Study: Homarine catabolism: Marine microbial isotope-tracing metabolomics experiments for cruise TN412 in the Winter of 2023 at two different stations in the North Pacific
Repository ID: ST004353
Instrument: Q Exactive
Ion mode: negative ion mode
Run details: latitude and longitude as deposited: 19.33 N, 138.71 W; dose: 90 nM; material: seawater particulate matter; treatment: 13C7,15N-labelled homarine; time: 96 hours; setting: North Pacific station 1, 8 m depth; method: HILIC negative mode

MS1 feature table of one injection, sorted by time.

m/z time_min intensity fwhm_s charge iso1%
135.067 13.94 6.7e4 16 - -
160.062 13.94 5.3e4 12 - -
138.030 13.94 5.2e4 17 - -
92.024 13.95 3.9e5 23 - -
122.035 13.95 2.5e5 7 - -
110.035 13.95 1.9e5 24 - -
95.024 13.95 1.8e5 28 - -
123.055 13.95 1.7e5 31 - -
179.056 13.95 1.2e5 11 - -
97.040 13.95 1.2e5 25 - -
161.046 13.95 7.2e4 16 - -
174.078 13.95 4.8e4 25 - -
105.045 13.97 3.4e5 24 - -
157.051 13.97 2.3e5 23 - -
93.008 13.97 1.4e5 22 - -
186.078 13.97 1.4e5 22 - -
175.062 13.97 1.3e5 27 - -
149.046 13.97 1.2e5 23 - -
144.056 13.97 1.1e5 21 - -
202.073 13.97 7.3e4 11 - -
152.046 13.97 6.9e4 40 - -
183.067 13.97 5.7e4 35 - -
123.019 13.97 4.5e4 51 - -
145.051 13.98 3.7e5 24 - -
134.981 13.98 2.8e5 136 - -
90.009 13.98 2.3e5 22 - -
150.067 13.98 2.0e5 28 - -
121.040 13.98 1.1e5 15 - -
125.035 13.98 8.6e4 31 - -
137.035 13.98 7.8e4 28 - -
173.046 13.98 7.4e4 9 - -
146.035 13.98 7.3e4 22 - -
201.078 13.98 6.6e4 15 - -
200.094 13.98 5.6e4 17 - -
110.043 13.98 5.2e4 21 - -
107.043 14.00 2.0e5 23 - -
65.997 14.00 1.4e5 23 - -
189.078 14.00 1.1e5 21 - -
173.083 14.00 8.8e4 23 - -
198.078 14.00 8.7e4 18 - -
108.039 14.00 5.8e4 20 - -
103.003 14.02 1.3e5 12 - -
138.066 14.02 1.2e5 23 - -
133.040 14.02 9.1e4 11 - -
165.078 14.02 5.9e4 27 - -
100.985 14.02 5.2e4 47 - -
121.029 14.03 1.6e5 17 - -
120.019 14.03 6.0e4 23 - -
174.067 14.03 5.9e4 20 - -
216.089 14.03 5.7e4 41 - -
161.083 14.03 5.3e4 24 - -
98.035 14.03 4.8e4 35 - -
165.019 14.05 4.7e5 8 1 7
61.001 14.05 1.9e5 15 - -
133.984 14.06 2.8e5 213 - -
61.027 14.06 5.9e4 11 - -
190.073 14.08 8.4e4 20 - -
115.003 14.08 6.0e4 19 - -
185.083 14.08 5.7e4 25 - -
158.072 14.08 4.8e4 20 - -
137.046 14.08 4.8e4 18 - -
112.039 14.08 4.4e4 18 - -
108.019 14.09 1.3e5 23 - -
94.029 14.09 6.4e4 43 - -
114.019 14.09 6.2e4 29 - -
135.982 14.09 5.5e4 20 - -
230.955 14.09 4.9e4 64 - -
133.013 14.11 4.2e5 10 1 9
61.001 14.11 3.7e5 30 - -
68.013 14.11 3.3e5 26 - -
81.045 14.11 2.8e5 24 - -
82.029 14.11 2.8e5 25 - -
122.035 14.11 2.2e5 9 - -
124.051 14.11 1.5e5 25 - -
98.024 14.11 1.4e5 36 - -
111.055 14.11 1.3e5 18 - -
99.019 14.11 9.2e4 24 - -
255.923 14.11 8.5e4 31 - -
137.027 14.11 8.1e4 9 - -
134.072 14.11 7.5e4 22 - -
108.056 14.11 7.4e4 21 - -
135.030 14.11 5.5e4 38 - -
184.062 14.11 5.2e4 39 - -
207.948 14.11 5.1e4 23 - -
221.937 14.11 5.1e4 52 - -
140.046 14.11 4.8e4 28 - -
113.035 14.11 4.8e4 52 - -
61.996 14.12 4.1e5 5 - -
148.051 14.12 2.8e5 24 - -
134.035 14.12 2.3e5 22 - -
107.024 14.12 1.8e5 15 - -
96.056 14.12 1.2e5 9 - -
160.051 14.12 9.1e4 23 - -
92.049 14.12 8.1e4 10 - -
150.030 14.12 6.7e4 8 - -
135.056 14.12 6.7e4 17 - -
127.050 14.12 4.6e4 47 - -
214.081 14.14 1.1e5 15 - -
206.952 14.14 8.6e4 61 - -
191.975 14.15 1.9e5 129 1 13
86.024 14.15 1.4e5 31 - -
67.029 14.15 8.7e4 27 - -
257.423 14.15 5.3e4 28 2 49
215.010 14.15 4.8e4 24 - -
104.024 14.17 5.9e4 24 - -
107.037 14.17 5.0e4 12 - -
61.027 14.18 5.4e4 15 - -
71.013 14.18 4.8e4 51 - -
76.987 14.20 9.0e4 12 - -
89.013 14.22 9.9e4 7 - -
158.047 14.22 4.7e4 14 - -
190.974 14.23 4.5e5 134 - -
120.056 14.23 3.4e5 22 1 10
121.051 14.23 3.1e5 22 - -
131.035 14.23 2.9e5 22 - -
130.040 14.23 2.9e5 24 - -
136.051 14.23 2.8e5 23 - -
163.062 14.23 2.6e5 23 - -
118.040 14.23 2.5e5 24 - -
133.051 14.23 2.4e5 22 - -
171.067 14.23 2.1e5 24 - -
122.035 14.23 2.1e5 7 - -
159.067 14.23 2.0e5 23 - -
147.067 14.23 1.3e5 28 - -
162.067 14.23 1.3e5 22 - -
311.897 14.23 1.3e5 6 - -
146.072 14.23 1.3e5 7 - -
116.024 14.23 9.2e4 23 - -
172.062 14.23 8.8e4 6 - -
187.062 14.23 8.4e4 6 - -
119.024 14.23 8.2e4 21 - -
119.061 14.23 6.5e4 7 - -
225.089 14.23 5.0e4 6 - -
142.040 14.23 5.0e4 8 - -
210.078 14.23 5.0e4 25 - -
177.078 14.25 9.4e4 27 - -
300.924 14.25 5.6e4 40 - -
162.078 14.25 5.5e4 28 - -
166.062 14.25 5.5e4 33 - -
228.089 14.25 5.4e4 4 - -
92.049 14.28 9.9e4 7 - -
253.925 14.28 6.5e4 31 - -
61.017 14.31 2.8e5 21 - -
312.398 14.31 7.3e4 8 - -
90.970 14.37 4.5e5 112 - -
157.051 14.39 1.8e5 8 - -
148.961 14.39 1.1e5 101 - -
311.399 14.39 8.2e4 44 - -
164.082 14.39 6.1e4 6 - -
174.067 14.39 5.1e4 12 - -
243.932 14.42 5.2e4 16 - -
221.439 14.42 4.8e4 75 - -
220.938 14.45 7.3e4 22 - -
61.027 14.45 5.5e4 7 - -
110.043 14.45 5.4e4 13 - -
198.956 14.46 6.3e4 30 - -
61.002 14.48 1.9e5 7 - -
90.009 14.49 1.3e5 6 - -
108.019 14.51 1.2e5 4 - -
220.945 14.51 5.6e4 55 - -
61.017 14.52 1.6e5 4 - -
61.027 14.52 6.2e4 7 - -
254.425 14.57 4.9e4 15 - -
312.897 14.60 6.5e4 53 - -
256.923 14.60 5.7e4 52 - -
131.035 14.62 2.0e5 4 - -
82.029 14.62 1.8e5 5 - -
121.040 14.62 9.8e4 4 - -
61.004 14.62 5.3e4 9 - -
61.027 14.68 4.6e4 13 - -
75.993 14.70 4.6e5 33 - -
61.017 14.70 2.5e5 4 - -
172.976 14.70 1.0e5 132 - -
140.965 14.70 9.9e4 143 - -
68.013 14.73 2.4e5 5 - -
122.035 14.73 1.5e5 4 - -
96.056 14.73 6.4e4 4 - -
92.024 14.74 2.2e5 6 - -
148.051 14.74 1.6e5 6 - -
242.933 14.76 6.0e4 17 - -
116.928 14.83 1.7e5 92 - -
94.992 14.85 5.1e4 43 - -
187.958 14.85 5.0e4 8 - -
109.040 14.87 4.7e5 10 1 6
68.013 14.87 2.6e5 7 - -
92.024 14.87 2.4e5 7 - -
145.051 14.87 2.4e5 7 - -
82.040 14.87 2.1e5 7 - -
148.051 14.87 1.9e5 9 - -
66.009 14.87 1.8e5 8 - -
82.029 14.87 1.8e5 7 - -
105.045 14.87 1.5e5 12 - -
130.040 14.87 1.5e5 7 - -
134.035 14.87 1.3e5 7 - -
122.035 14.87 1.2e5 7 - -
95.024 14.87 1.2e5 7 - -
123.055 14.87 1.2e5 10 - -
107.024 14.87 1.1e5 7 - -
65.997 14.87 1.1e5 9 - -
111.055 14.87 1.0e5 8 - -
157.051 14.87 9.1e4 11 - -
93.008 14.87 6.1e4 11 - -
172.062 14.87 5.1e4 17 - -
132.056 14.88 3.3e5 13 - -
120.056 14.88 2.1e5 13 - -
131.035 14.88 1.6e5 7 - -
136.051 14.88 1.5e5 7 - -
150.067 14.88 1.2e5 5 - -
133.051 14.88 1.0e5 7 - -
90.009 14.88 9.8e4 12 - -
121.040 14.88 6.7e4 7 - -
161.046 14.88 6.0e4 8 - -
89.013 14.88 4.8e4 5 - -
202.073 14.88 4.7e4 9 - -
119.024 14.88 4.7e4 17 - -
111.019 14.88 4.6e4 17 - -
134.072 14.88 4.4e4 9 - -
61.017 14.93 1.6e5 8 - -
141.001 14.93 6.5e4 21 - -
61.027 14.93 4.9e4 7 - -
135.944 14.94 1.9e5 125 - -
133.984 14.96 2.3e5 7 - -
252.921 15.00 1.0e5 5 - -
63.999 15.02 7.1e4 43 - -
87.044 15.05 2.6e5 188 - -
118.941 15.07 2.9e5 4 - -
61.115 15.07 2.7e5 4 - -
81.952 15.10 4.5e5 17 - -
174.937 15.10 4.4e5 17 - -
152.917 15.10 2.9e5 6 - -
301.553 15.14 2.8e5 7 - -
213.073 15.23 3.2e5 7 - -
87.044 15.26 4.0e5 15 - -
73.028 15.28 2.6e5 124 - -
157.015 15.31 4.4e5 28 - -
96.889 15.32 2.1e5 7 - -
152.917 15.37 4.6e5 16 - -
118.941 15.39 4.1e5 21 - -
143.107 15.39 1.7e5 10 - -
255.233 15.40 1.7e5 50 - -
434.801 15.43 1.8e5 9 - -
132.056 15.47 3.8e5 7 - -
532.769 15.47 2.7e5 7 - -
148.051 15.47 2.0e5 8 - -
171.067 15.47 1.8e5 7 - -
534.766 15.47 1.7e5 10 - -
134.035 15.47 1.6e5 5 - -
107.043 15.47 1.1e5 9 - -
91.029 15.48 3.5e5 11 - -
65.013 15.48 2.1e5 11 - -
107.024 15.48 1.1e5 6 - -
86.024 15.50 1.3e5 8 - -
61.003 15.50 1.2e5 10 - -
435.800 15.50 1.0e5 6 - -
147.067 15.50 7.6e4 6 - -
325.849 15.51 1.5e5 6 2 58
326.848 15.51 1.1e5 4 - -
92.049 15.51 1.0e5 22 - -
276.866 15.51 8.4e4 5 - -
163.062 15.53 8.1e4 6 - -
90.970 15.55 4.3e5 16 - -
61.018 15.55 1.6e5 4 - -
336.834 15.55 1.5e5 12 - -
61.027 15.55 7.7e4 33 - -
277.865 15.55 6.6e4 4 - -
256.877 15.56 1.1e5 13 - -
337.834 15.56 8.7e4 7 - -
176.932 15.56 5.8e4 25 - -
288.351 15.58 4.5e4 5 - -
196.928 15.61 6.1e4 21 - -
75.993 15.63 3.9e5 20 - -
194.930 15.64 1.9e5 29 - -
151.039 15.66 6.5e4 14 - -
186.958 15.66 6.2e4 14 - -
128.967 15.67 1.9e5 12 - -
248.905 15.67 4.9e4 11 - -
148.961 15.72 7.9e4 14 - -
253.922 15.74 5.3e4 28 - -
61.001 15.80 2.2e5 11 - -
92.049 15.83 1.2e5 77 - -
107.035 15.85 1.3e5 4 - -
132.056 15.85 1.0e5 5 - -
214.081 15.85 9.2e4 24 - -
254.919 15.85 5.2e4 25 - -
252.921 15.90 1.1e5 39 - -
156.000 15.90 5.2e4 22 - -
117.018 15.93 5.5e4 19 - -
175.024 15.94 1.4e5 11 - -
166.054 15.96 1.5e5 312 - -
132.056 15.98 1.2e5 9 - -
120.056 15.98 6.4e4 7 - -
105.045 15.98 6.0e4 15 - -
136.051 15.98 4.6e4 7 - -
82.029 16.14 4.5e4 41 - -
107.035 16.15 2.2e5 4 - -
109.040 16.15 2.0e5 4 - -
132.056 16.15 1.7e5 4 - -
91.029 16.15 1.6e5 9 - -
92.024 16.15 8.4e4 6 - -
120.056 16.15 7.9e4 3 - -
131.035 16.15 7.7e4 4 - -
134.035 16.15 7.4e4 5 - -
122.035 16.15 6.8e4 6 - -
121.051 16.15 6.7e4 4 - -
145.051 16.15 6.5e4 7 - -
118.040 16.15 5.8e4 18 - -
133.051 16.15 5.3e4 14 - -
93.008 16.15 4.8e4 7 - -
61.017 16.17 1.1e5 8 - -
84.008 16.25 6.4e4 29 - -
61.001 16.28 1.6e5 12 - -
214.080 16.28 1.0e5 51 - -
61.027 16.28 6.4e4 17 - -
240.871 16.36 9.9e4 15 - -
162.893 16.36 4.5e4 15 - -
239.871 16.38 4.9e4 9 - -
237.871 16.39 7.1e4 15 - -
234.872 16.39 6.8e4 16 - -
61.004 16.39 5.3e4 19 - -
80.916 16.39 4.5e4 47 - -
238.870 16.41 7.2e4 17 - -
61.027 16.41 4.9e4 19 - -
145.051 16.42 4.5e4 10 - -
61.004 16.59 7.0e4 18 - -
221.445 16.61 5.6e4 11 - -
61.002 16.62 1.4e5 10 - -
133.984 16.64 2.4e5 94 - -
140.965 16.66 9.8e4 73 - -
61.017 16.81 9.4e4 11 - -
61.036 16.83 6.6e4 22 - -
61.005 16.83 4.6e4 16 - -
256.424 16.92 7.0e4 10 - -
106.040 16.95 3.0e5 7 - -
107.035 16.95 1.0e5 7 - -
98.024 16.95 6.8e4 12 - -
194.906 16.97 8.0e4 58 - -
61.027 17.00 5.9e4 36 - -
61.997 17.03 3.4e5 4 - -
99.925 17.03 5.9e4 54 - -
114.933 17.05 7.7e4 58 - -
221.937 17.06 5.7e4 15 - -
118.926 17.08 5.2e4 57 - -
221.943 17.12 5.5e4 18 - -
94.992 17.15 8.8e4 77 - -
61.017 17.17 8.2e4 7 - -
243.933 17.17 4.6e4 20 - -
122.035 17.19 1.1e5 18 - -
131.035 17.20 9.3e4 14 - -
134.035 17.20 8.1e4 14 - -
107.024 17.20 7.3e4 17 - -
117.928 17.22 1.9e5 56 - -
105.045 17.23 1.4e5 20 - -
136.051 17.23 1.4e5 17 - -
148.051 17.23 1.2e5 27 - -
66.009 17.23 8.5e4 18 - -
159.067 17.23 6.8e4 24 - -
125.035 17.23 5.1e4 17 - -
147.067 17.23 5.0e4 12 - -
177.078 17.23 4.8e4 21 - -
186.078 17.23 4.6e4 17 - -
171.067 17.26 6.0e4 19 - -
107.035 17.28 3.6e5 18 - -
132.056 17.28 1.9e5 24 - -
145.051 17.28 1.4e5 17 - -
90.009 17.28 9.1e4 4 - -
163.062 17.28 8.3e4 17 - -
123.055 17.28 7.7e4 26 - -
107.043 17.28 7.6e4 22 - -
95.024 17.28 7.3e4 21 - -
133.051 17.28 6.0e4 27 - -
91.029 17.33 2.4e5 25 - -
86.024 17.33 8.0e4 28 - -
97.040 17.34 5.4e4 26 - -
242.933 17.34 5.2e4 18 - -
208.949 17.34 4.7e4 26 - -
111.019 17.34 4.5e4 21 - -
83.024 17.39 4.7e5 23 - -
109.040 17.39 4.3e5 23 - -
61.997 17.39 3.3e5 5 - -
65.013 17.39 2.2e5 18 - -
68.013 17.39 2.0e5 18 - -
92.024 17.39 1.4e5 18 - -
82.040 17.39 1.4e5 25 - -
81.045 17.39 1.1e5 19 - -
82.029 17.39 1.0e5 23 - -
65.997 17.39 8.3e4 26 - -
110.035 17.39 7.8e4 14 - -
150.067 17.39 7.5e4 26 - -
124.051 17.39 7.3e4 29 - -
108.019 17.39 7.2e4 18 - -
61.017 17.40 1.8e5 8 - -
61.027 17.40 5.5e4 15 - -
111.055 17.40 5.4e4 27 - -
254.425 17.43 4.8e4 23 - -
353.882 17.48 4.8e4 12 - -
214.081 17.50 1.2e5 28 - -
209.009 17.51 2.6e5 11 1 14
165.019 17.51 1.2e5 12 - -
311.897 17.56 9.0e4 99 - -
61.027 17.59 4.5e4 16 - -
